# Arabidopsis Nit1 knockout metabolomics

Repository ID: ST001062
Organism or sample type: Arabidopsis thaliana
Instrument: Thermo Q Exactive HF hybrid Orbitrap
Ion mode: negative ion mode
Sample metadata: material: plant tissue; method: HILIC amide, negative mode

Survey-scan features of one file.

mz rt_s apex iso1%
193.035 565 4.2e5 -
87.007 565 3.9e5 -
356.171 565 3.5e5 -
71.012 565 3.1e5 -
241.035 565 3.0e5 -
175.919 565 3.0e5 -
188.056 565 2.9e5 -
114.055 565 2.9e5 -
369.198 565 2.9e5 -
170.355 565 2.8e5 -
133.050 565 2.6e5 -
399.057 565 2.6e5 -
145.061 565 3.5e5 -
355.089 567 5.5e5 -
607.248 567 2.8e5 -
241.012 567 1.6e6 7
299.096 567 3.7e5 -
566.158 567 3.0e6 20
549.168 567 2.2e6 20
128.034 567 2.1e6 -
147.029 567 1.7e6 -
101.023 567 1.0e6 -
89.023 567 5.3e5 -
71.012 567 3.4e5 -
184.985 567 2.9e5 -
677.275 567 2.8e5 32
115.003 568 2.6e6 -
273.038 568 1.1e6 9
601.140 568 7.0e5 25
254.015 568 4.0e5 -
242.078 568 2.7e5 -
274.105 569 7.6e5 11
145.097 570 3.4e6 7
147.029 570 1.4e6 -
112.985 570 3.8e5 -
88.039 570 3.7e5 -
259.057 570 3.3e5 -
334.126 570 4.3e5 -
320.063 570 2.8e5 -
247.057 572 6.1e5 11
